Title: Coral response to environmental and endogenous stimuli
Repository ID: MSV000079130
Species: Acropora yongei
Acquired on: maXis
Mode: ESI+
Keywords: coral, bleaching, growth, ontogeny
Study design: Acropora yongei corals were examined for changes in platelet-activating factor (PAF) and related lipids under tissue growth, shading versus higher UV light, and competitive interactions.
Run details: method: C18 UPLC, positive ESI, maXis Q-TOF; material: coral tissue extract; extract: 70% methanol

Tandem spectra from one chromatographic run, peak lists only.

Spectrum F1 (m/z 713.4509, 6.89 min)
# Ion m/z,int
121.1039,4
212.1090,4
356.1890,5
361.2354,5
363.2131,100
364.2157,28
365.2215,8
372.2039,5
373.2327,62
374.2422,17
375.2341,7
376.0031,4
379.1780,5
380.1164,4
383.1099,5
410.8541,5
445.2987,4
506.2259,4
710.3315,4

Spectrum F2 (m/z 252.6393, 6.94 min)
# Ion m/z,int
102.9248,11
118.9178,49
118.9390,11
119.9286,11
135.1209,11
136.9315,100
143.0032,12
154.9409,45
155.0435,13
156.9351,12
162.9464,31
170.0216,11
171.0846,11
172.9540,25
177.0234,14
180.9601,14
181.0740,12
192.9681,12
193.8956,13
193.9685,12
206.1404,13
210.9695,18

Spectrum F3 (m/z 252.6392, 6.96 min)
# Ion m/z,int
99.9842,14
110.9747,16
115.9691,20
118.9199,56
121.0602,12
128.9877,13
129.0691,12
136.9307,100
136.9616,12
154.9389,47
162.9425,11
172.9558,26
176.9642,21
180.9520,15
190.9720,17
192.9591,11
193.9635,15
198.9635,13
210.9687,27
217.9309,13
236.1319,14
249.1319,17

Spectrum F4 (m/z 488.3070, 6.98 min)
# Ion m/z,int
120.9629,4
145.9983,9
164.0086,9
176.9928,45
177.9964,6
195.0024,10
294.3159,10
365.3015,7
427.2619,6
445.2679,100
446.2721,33
446.3463,4
447.2792,6
471.2997,4
488.3108,5

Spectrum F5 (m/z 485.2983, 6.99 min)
# Ion m/z,int
176.9904,11
220.0335,5
312.3259,5
427.2521,4
445.2673,100
446.2715,7

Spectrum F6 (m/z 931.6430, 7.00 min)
# Ion m/z,int
198.0548,8
260.0320,11
351.8863,8
359.2150,9
442.9205,9
448.3231,7
466.3260,100
467.0512,5
467.3297,33
488.3107,6
503.5113,5
510.3024,6
511.3025,6
521.8596,5
525.8679,6
535.3019,7
708.2587,6
843.3667,5
844.2743,8
890.4796,7
902.3308,8
929.5115,5

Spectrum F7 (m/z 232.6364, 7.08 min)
# Ion m/z,int
97.9664,16
110.9787,14
121.9593,14
122.0759,17
131.0616,21
135.0813,36
139.0608,16
148.0685,20
154.0659,21
156.0634,21
166.0844,17
167.0424,15
175.0878,18
175.1454,15
184.0908,51
188.0266,16
193.0420,18
193.0981,100
195.0902,20
200.1157,25
207.0697,16
219.9269,17

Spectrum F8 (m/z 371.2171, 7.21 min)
# Ion m/z,int
107.0887,12
112.9899,15
119.0863,13
133.1063,18
145.1000,13
155.0853,14
160.0842,18
163.1556,14
164.0808,14
170.0965,15
186.1076,15
202.1421,14
207.0496,13
225.1668,15
236.0518,13
245.1153,100
245.1438,14
246.1141,13
286.1771,13
288.1128,14
331.0443,17
369.2834,13

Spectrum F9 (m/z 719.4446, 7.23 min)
# Ion m/z,int
123.0474,7
127.8643,8
184.0726,37
192.0760,7
195.0636,7
213.1243,8
218.1243,8
219.0953,8
230.1189,9
235.1263,8
244.1059,21
245.1145,100
246.1188,20
252.8992,7
353.2036,10
354.2057,7
369.1991,11
370.2045,7
371.2190,50
372.1811,7
372.2213,19
397.2329,8

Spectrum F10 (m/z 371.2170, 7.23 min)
# Ion m/z,int
121.0665,16
123.0762,16
129.0712,12
155.0879,13
167.1377,15
180.1026,15
185.1262,16
198.8874,12
207.0497,15
209.1426,14
245.1137,100
246.1176,31
253.1747,15
259.0572,15
261.1434,15
264.0588,18
275.1389,13
290.9575,18
324.3295,12
325.3446,14
326.3181,15
330.2737,13

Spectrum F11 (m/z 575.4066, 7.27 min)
# Ion m/z,int
132.9849,18
147.0438,15
152.1455,18
161.1308,15
173.0189,12
184.0774,13
185.1129,22
209.0422,16
219.1017,15
219.2107,12
277.2196,13
289.0939,15
343.9873,18
357.2379,17
367.1934,14
378.2448,17
389.3006,20
390.2953,13
393.3324,18
425.2583,14
442.3222,13
575.4130,100

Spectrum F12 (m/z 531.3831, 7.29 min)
# Ion m/z,int
108.0735,8
135.0561,12
178.9509,9
194.9333,7
204.0469,7
237.1144,8
238.9598,13
273.0930,9
320.2106,11
331.1281,9
341.0296,7
346.1090,11
351.9462,9
363.0500,8
374.0145,9
383.9128,7
395.4823,11
401.2697,10
433.1866,7
438.2297,9
463.1886,8
531.3843,100

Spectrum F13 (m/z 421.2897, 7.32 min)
# Ion m/z,int
109.0231,13
123.0763,13
147.0417,13
149.0176,16
151.1455,12
166.0667,14
186.1324,16
187.1084,16
221.0531,14
277.1068,14
283.1523,13
292.1777,15
329.2405,13
339.2275,13
353.2106,25
357.3656,15
359.1813,13
385.2675,22
402.3109,13
403.2821,100
404.2843,41
419.3078,18

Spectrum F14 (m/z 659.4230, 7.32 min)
# Ion m/z,int
107.9659,4
209.1169,4
243.1278,5
329.2079,26
330.2126,13
353.2088,100
354.2129,35
355.2187,5
426.1039,4
617.8881,5

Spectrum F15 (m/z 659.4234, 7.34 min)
# Ion m/z,int
117.0882,18
143.0269,15
184.0718,16
280.1629,17
293.1616,14
304.9066,14
330.2040,15
337.1669,17
353.1680,18
353.2078,100
354.2076,24
355.2280,15
356.2264,15
368.1871,16
401.2679,18
415.3113,17
435.8789,14
483.9842,22
512.1579,14
521.0052,14
528.2026,14
529.2551,16

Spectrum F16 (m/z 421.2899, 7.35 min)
# Ion m/z,int
107.0888,8
158.9658,10
170.0240,7
191.1754,8
204.1096,7
205.1300,7
214.0524,7
224.9133,8
260.0769,9
309.1329,8
310.2431,7
331.2186,11
333.2121,7
377.2813,7
385.2750,7
387.2616,7
387.2930,8
403.2293,8
403.2799,100
403.3452,7
404.2850,26
405.2879,10

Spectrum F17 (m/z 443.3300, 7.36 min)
# Ion m/z,int
123.0123,79
133.1019,89
168.9695,70
177.1636,48
181.0816,70
220.9376,95
242.0862,52
329.3270,89
330.1220,54
330.9542,71
331.1244,57
331.2838,98
338.2091,66
359.2151,70
363.2926,71
368.1909,52
376.2307,100
385.2083,54
389.2930,70
403.0695,64
405.2419,98
421.2374,45

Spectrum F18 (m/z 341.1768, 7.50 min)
# Ion m/z,int
98.9762,18
105.0678,17
129.9901,12
131.0845,20
133.0292,16
135.0121,11
147.1179,11
155.0880,14
157.0122,13
165.0179,15
171.0922,11
182.1060,11
183.0367,13
197.0448,11
197.1093,11
210.0532,13
219.0691,13
221.0500,17
223.0637,16
241.0769,12
289.1186,14
341.1764,100

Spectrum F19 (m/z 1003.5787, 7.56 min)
# Ion m/z,int
121.0226,4
164.0798,10
181.0794,4
193.0831,8
245.1135,66
246.1157,14
355.2241,12
356.2243,5
373.2348,100
374.2360,21
653.3416,6

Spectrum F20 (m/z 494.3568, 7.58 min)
# Ion m/z,int
98.9816,26
131.0868,16
143.0316,15
179.1079,15
184.0691,12
220.9287,16
221.1151,12
280.9295,18
291.2258,13
304.2084,14
319.1323,18
322.3463,100
323.3491,28
340.3595,37
341.3595,13
386.3066,17
389.1476,17
410.1684,13
415.1206,15
432.8178,15
476.3471,17
477.3583,17

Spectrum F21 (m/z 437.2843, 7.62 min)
# Ion m/z,int
163.0059,13
168.1118,14
194.9471,13
204.1137,13
206.1259,10
209.0823,11
222.1314,14
224.9193,13
241.0222,16
245.2331,12
273.8927,13
331.6606,15
333.2137,11
349.1947,50
380.2443,11
402.2788,10
403.2811,100
404.2898,28
405.3061,10
406.3083,13
419.2728,18
435.1438,11

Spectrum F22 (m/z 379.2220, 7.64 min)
# Ion m/z,int
123.0830,16
124.0785,15
125.0336,15
135.0792,15
139.0023,14
149.0511,14
157.0147,14
157.1045,14
159.1140,14
167.1455,16
172.0907,16
177.0842,16
179.0840,16
179.1420,100
180.1455,59
185.1155,16
193.1535,16
195.1445,15
257.1012,15
293.2042,15
377.3146,17
379.2206,17

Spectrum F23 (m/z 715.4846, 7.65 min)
# Ion m/z,int
310.8604,4
355.2231,100
356.2250,17
357.2354,9
379.2225,7
379.3369,5
380.2275,8
380.3477,7
383.2559,23
384.2556,13
645.0922,4

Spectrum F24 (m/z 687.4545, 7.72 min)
# Ion m/z,int
123.1117,6
144.0188,5
244.9778,6
262.9253,12
278.9120,7
297.1312,5
311.9247,5
351.2225,4
354.1976,9
354.4036,5
355.2236,100
356.2299,22
357.2318,6
358.2128,5
359.2589,4
378.3416,5
379.3448,4
381.2077,4
569.0771,5
571.4014,5
584.7217,4
613.2865,5

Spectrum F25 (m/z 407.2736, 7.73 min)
# Ion m/z,int
95.0904,8
107.0847,8
109.1021,10
123.0785,11
132.1027,8
143.9399,8
155.0856,9
165.0245,8
169.1041,10
184.0610,6
230.9161,7
256.9094,8
279.2044,8
281.1687,13
295.1499,28
296.1618,12
297.1482,7
320.1999,9
323.9178,9
331.2163,11
337.1304,7
407.2758,100

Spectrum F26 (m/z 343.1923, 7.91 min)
# Ion m/z,int
97.9645,16
110.9735,19
117.0666,19
119.0864,21
131.0206,21
149.0510,19
177.1688,17
181.0493,18
183.0295,35
184.0501,25
191.0460,18
193.0495,16
203.0307,17
211.0580,36
223.0605,21
228.1781,19
233.0833,16
250.0904,16
293.1579,18
341.1873,19
341.4078,19
343.1936,100

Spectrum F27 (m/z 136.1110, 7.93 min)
# Ion m/z,int
91.0548,15
94.0626,9
104.0461,15
106.0624,53
108.0837,15
117.0558,11
120.0374,10
120.0808,100
121.0872,91
122.1023,16
134.0934,16
136.1116,55

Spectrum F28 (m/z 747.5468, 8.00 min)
# Ion m/z,int
385.2700,100
386.2728,27
387.2729,11

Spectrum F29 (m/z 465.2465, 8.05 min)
# Ion m/z,int
107.9701,15
123.0786,15
179.1465,17
192.9573,15
199.1375,14
219.8978,14
242.8859,18
242.9170,15
283.0887,23
294.3101,24
295.1585,17
371.2333,14
392.3029,15
399.8519,16
407.2398,16
419.3853,17
433.2245,18
447.2452,100
448.2433,23
449.2375,15
463.2102,19
465.2405,19

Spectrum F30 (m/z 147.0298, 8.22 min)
# Ion m/z,int
93.0694,17
104.0524,12
106.0019,19
106.0600,14
107.0744,17
115.0557,16
118.0568,18
120.0828,30
121.9617,14
131.0593,13
132.0844,16
133.0744,19
133.9597,11
134.0959,50
135.1046,100

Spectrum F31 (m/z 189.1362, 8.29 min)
# Ion m/z,int
116.9827,12
134.0964,100
135.1012,15
147.0871,18
149.1188,30
150.1196,11
154.9369,17
154.9765,5
173.1078,12
174.0884,14

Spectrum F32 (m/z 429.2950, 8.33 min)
# Ion m/z,int
107.9679,14
121.0994,12
124.0851,10
136.9266,13
149.0292,10
157.0122,10
177.1239,14
187.0076,11
211.0752,12
315.2442,15
316.1529,10
337.7554,11
353.1381,11
355.2467,12
358.8756,12
363.2092,11
389.2458,10
390.3058,11
411.2850,100
412.2890,17
427.3458,18
429.2964,13

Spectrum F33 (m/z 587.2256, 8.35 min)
# Ion m/z,int
158.0139,9
173.0136,8
193.0789,7
229.1143,10
252.8870,10
302.1400,11
309.1611,11
320.9554,8
341.9417,7
345.2249,7
384.9274,9
392.3226,8
431.2836,7
511.2118,7
511.2300,9
513.2217,17
518.3335,9
527.2018,12
529.2052,7
543.2457,17
544.7786,11
587.2288,100

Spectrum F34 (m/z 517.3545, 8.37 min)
# Ion m/z,int
95.0846,16
104.9679,36
107.9660,13
158.9648,14
243.9354,18
259.1280,11
279.1214,22
291.2295,10
305.2371,16
341.2392,16
347.2542,16
430.3376,18
442.2887,9
455.3627,11
459.2738,11
470.3260,10
497.3414,9
498.3538,12
499.3539,12
515.3068,13
515.3466,16
517.3536,100

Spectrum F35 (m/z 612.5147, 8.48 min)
# Ion m/z,int
121.0973,3
139.0681,3
139.1151,3
144.1039,4
178.1611,3
195.1716,7
239.2381,8
251.0863,4
273.1588,3
297.2042,21
298.2104,5
299.2240,3
320.8627,3
326.1783,3
356.2830,3
407.1875,3
409.1939,3
470.2957,3
543.2698,3
569.2336,3
610.4911,9
612.5184,100

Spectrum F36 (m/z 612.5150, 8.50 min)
# Ion m/z,int
109.1041,5
111.1109,4
136.0106,5
143.0625,4
144.0995,12
153.1732,4
175.0929,5
177.1683,5
195.1720,19
239.2365,7
243.1805,5
251.1555,6
257.2522,4
267.1694,5
269.9546,5
297.2063,29
298.2051,4
301.1478,4
398.1779,5
404.7693,4
465.2466,5
612.5196,100

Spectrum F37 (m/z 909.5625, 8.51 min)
# Ion m/z,int
107.9638,90
156.0834,70
226.9532,100
235.9115,64
284.9062,59
304.0870,59
321.9899,85
361.2963,80
369.1691,62
403.2772,70
415.3153,83
416.8741,61
431.2667,58
483.1526,74
493.2043,80
520.1885,55
553.3444,58
622.5218,62
635.8551,58
686.1523,71
744.8456,64
797.6186,71

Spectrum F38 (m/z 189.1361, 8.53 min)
# Ion m/z,int
106.9031,15
118.0636,16
119.9459,16
120.9637,12
134.0962,100
134.1602,6
135.1004,14
141.0488,20
149.1201,63
149.9246,12
150.1221,9
171.1157,12

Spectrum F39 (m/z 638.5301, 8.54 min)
# Ion m/z,int
107.9658,7
149.1312,9
151.1479,9
177.1715,7
192.9432,8
196.1757,8
197.1149,11
213.1855,9
226.9503,7
265.2474,9
279.1178,8
297.2038,23
330.9071,9
341.2021,12
375.3086,8
386.2635,7
406.2079,8
412.2063,10
424.2816,7
511.3339,7
636.4724,7
638.5317,100

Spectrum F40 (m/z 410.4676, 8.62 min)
# Ion m/z,int
113.1340,5
136.0712,8
141.9626,7
150.1319,6
167.0273,8
183.0608,7
186.2193,6
197.0703,7
237.1022,9
242.0863,6
242.2784,9
243.2831,5
266.8801,6
295.1072,6
295.1585,5
320.1822,6
333.2101,7
335.1966,6
369.2343,6
373.2452,5
407.8705,5
410.4706,100

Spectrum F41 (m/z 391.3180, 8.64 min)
# Ion m/z,int
95.0836,9
105.0678,7
119.0842,7
123.0768,11
131.0868,6
133.1088,7
143.0936,8
147.1147,8
149.0876,6
149.1264,8
151.1161,9
153.0993,8
179.1434,100
180.1465,13
181.1486,9
189.1693,7
205.1585,7
253.2003,7
296.1507,6
310.2151,7
341.2868,8
360.2909,8

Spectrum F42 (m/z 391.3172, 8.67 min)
# Ion m/z,int
93.0847,15
95.0846,32
109.0663,16
111.0795,15
121.1104,15
123.0809,84
123.1161,15
133.1015,50
135.0792,16
137.0940,31
149.0973,15
173.1366,15
179.1428,100
180.1450,20
273.2344,17
290.3470,19
333.1701,15
335.2518,39
336.2604,31
359.2833,23
360.3099,19
391.3153,22

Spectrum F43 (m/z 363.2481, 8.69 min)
# Ion m/z,int
104.9723,15
109.0688,19
123.0786,14
149.0242,100
150.0233,12
158.9632,16
160.1096,16
163.1178,8
176.0714,12
179.1453,11
226.9625,22
229.0902,17
232.0547,5
264.1949,12
279.1147,10
300.8855,14
301.2136,12
307.2308,13
346.2090,12
361.2436,15
361.3608,15

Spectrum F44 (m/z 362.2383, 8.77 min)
# Ion m/z,int
122.9786,13
123.0830,10
149.0205,16
151.1505,7
158.9660,13
174.9825,10
179.1427,13
230.0612,15
277.1732,17
346.1314,9
360.2269,8
362.2411,100

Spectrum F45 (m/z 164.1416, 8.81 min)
# Ion m/z,int
105.0514,12
106.9035,23
107.0721,10
117.0559,14
117.0731,8
120.0781,29
121.0865,27
134.0956,41
135.1057,100
135.1300,7
136.1050,16
138.0887,12
145.0738,6
146.0994,13
147.0860,10
148.1103,60
149.1190,16
150.1194,10
164.1427,11

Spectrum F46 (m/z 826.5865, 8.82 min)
# Ion m/z,int
184.0710,100
185.0718,9
197.2322,7
200.9500,8
275.8954,7
294.9291,9
315.1310,7
359.2564,8
440.1144,9
445.3613,8
486.8779,9
489.9082,12
522.8555,12
566.8756,12
634.7263,10
651.8116,13
750.8101,9
764.4966,7
767.4846,8
809.5850,12
810.5809,7
826.5816,12

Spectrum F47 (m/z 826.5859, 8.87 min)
# Ion m/z,int
109.9623,12
129.9955,17
135.0029,13
148.1560,16
184.0730,100
185.0751,15
200.9460,20
226.9524,38
233.9168,13
294.9363,15
353.1309,12
398.8894,15
420.8906,14
439.2803,12
444.8706,11
452.8690,11
502.8421,13
556.8615,15
602.8484,15
683.4864,16
811.7834,14
822.6326,12

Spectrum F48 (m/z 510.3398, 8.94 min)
# Ion m/z,int
98.0318,17
103.0359,14
137.0573,17
223.1711,14
241.1030,16
242.8443,13
307.7669,14
308.8397,16
323.1773,13
327.3155,17
327.8162,14
375.2130,14
391.2280,16
439.3393,11
440.3668,25
446.2490,18
461.2341,14
462.2005,11
463.3479,16
507.3467,19
508.3423,11
510.3465,100

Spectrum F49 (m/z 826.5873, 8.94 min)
# Ion m/z,int
184.0716,100
185.0698,29
226.9496,15
247.1665,16
270.9599,17
284.9135,18
285.9289,14
305.2096,14
336.9339,12
352.8883,23
353.9096,19
410.8749,17
411.8759,14
466.9060,15
489.8829,15
523.2163,13
667.3198,15
685.8723,17
763.4698,17
808.5953,12
823.5739,14
826.5751,26

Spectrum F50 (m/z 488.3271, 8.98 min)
# Ion m/z,int
107.9679,18
111.1151,14
126.0526,15
154.0858,19
200.9515,13
218.9189,15
226.9534,29
236.1346,19
250.0402,14
284.9062,13
336.9274,15
337.8687,14
341.2352,17
358.1822,12
417.2965,13
427.3493,14
445.1850,14
445.2738,21
457.2965,14
482.6759,14
485.3730,14
488.3302,100

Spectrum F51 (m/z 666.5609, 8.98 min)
# Ion m/z,int
109.1020,9
121.0994,10
139.0750,8
150.1318,9
157.0496,12
177.1620,12
200.9543,8
223.0963,9
262.9325,11
293.2894,10
297.2046,34
298.2056,11
311.2880,9
329.2375,9
407.2795,9
422.9258,9
465.2124,10
509.3063,9
604.4650,10
605.4354,8
664.5723,9
666.5626,100

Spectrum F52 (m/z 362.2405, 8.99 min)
# Ion m/z,int
95.0845,7
96.0885,9
107.0867,8
110.0791,9
119.0843,8
123.0786,9
137.1362,8
147.1088,7
158.9594,10
161.1335,10
166.1281,9
179.1421,22
180.1454,16
181.1485,7
189.1747,8
205.0872,7
293.2024,10
303.1611,6
305.1151,9
307.2288,7
341.2315,7
362.2373,100

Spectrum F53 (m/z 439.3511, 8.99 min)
# Ion m/z,int
130.9842,84
139.1149,61
142.0337,100
173.0763,61
173.1260,73
174.9876,100
189.0132,94
214.2504,79
219.0690,76
220.1632,52
238.9288,58
242.2870,71
253.1590,65
254.0971,63
305.2054,68
339.1356,58
340.3204,53
379.4181,81
385.8256,71
394.3944,66
435.0150,84
437.2925,79

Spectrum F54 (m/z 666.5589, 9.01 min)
# Ion m/z,int
109.1039,10
121.0992,13
151.1061,12
195.1747,9
200.9582,11
205.0812,11
226.9500,12
243.9378,12
269.1471,11
276.2745,9
296.1776,12
297.2009,14
347.8952,12
385.2623,12
462.2929,11
483.3750,11
604.4604,27
605.4688,10
663.4614,13
663.4761,12
664.5494,17
666.5681,100

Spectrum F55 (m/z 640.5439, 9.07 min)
# Ion m/z,int
107.0887,8
136.0105,7
217.9422,8
222.1697,9
262.2509,25
269.2747,7
297.2059,18
297.9821,7
298.2095,8
300.3503,9
302.9842,8
355.2502,8
356.2754,8
413.2653,7
438.8877,8
500.4815,22
500.7594,8
501.4895,12
518.4916,34
519.5110,13
625.5190,7
640.5491,100

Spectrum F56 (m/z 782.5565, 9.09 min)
# Ion m/z,int
90.9750,4
124.9978,4
129.0395,5
184.0727,100
185.0744,11
192.9238,5
226.9463,8
283.1988,6
294.9359,5
354.8827,4
377.9230,6
394.3033,5
395.2958,4
409.2899,4
417.2965,5
449.8537,7
508.2377,5
561.3640,5
574.8159,5
715.4848,5
764.5516,14
765.5499,7

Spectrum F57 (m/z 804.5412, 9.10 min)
# Ion m/z,int
184.0755,26
185.1127,22
200.9556,18
206.0429,18
226.9518,18
258.9194,19
294.9461,26
310.9217,19
395.9015,21
409.9264,16
438.4901,20
463.8780,20
469.9240,21
621.5044,25
622.4717,29
744.2370,19
745.2363,16
745.4789,43
746.4811,40
748.4778,18
765.5559,21
804.5499,100

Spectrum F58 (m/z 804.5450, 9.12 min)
# Ion m/z,int
123.0432,12
184.0799,14
293.8947,17
346.1719,16
350.9351,18
413.2698,12
413.3062,15
449.8836,18
463.2570,17
463.8795,13
464.8647,13
472.9102,14
605.4503,17
621.4684,21
622.4852,14
729.4682,14
745.4724,92
746.4818,57
747.4783,25
748.5110,16
802.5369,15
804.5532,100

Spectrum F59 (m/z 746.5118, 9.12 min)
# Ion m/z,int
184.0753,25
200.9536,45
216.9183,17
226.9520,24
257.1103,14
270.9725,13
282.1451,16
304.9031,14
329.2512,16
336.9251,66
385.2357,11
404.9060,14
405.8872,12
405.9353,12
411.1929,14
439.8016,17
462.3280,12
572.8571,15
618.4619,12
674.5095,12
675.4504,14
746.5157,100

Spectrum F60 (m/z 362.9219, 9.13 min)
# Ion m/z,int
91.0530,64
123.0807,41
147.0799,51
158.9627,100
179.1505,44
219.1163,44
226.9521,72
233.1868,39
243.0905,37
256.2176,52
302.0084,30
305.1395,38
305.2403,31
307.2289,35
308.2274,43
331.2585,14
343.2566,30
344.2713,43
360.3626,30
361.0241,58
361.2435,33
361.3229,28
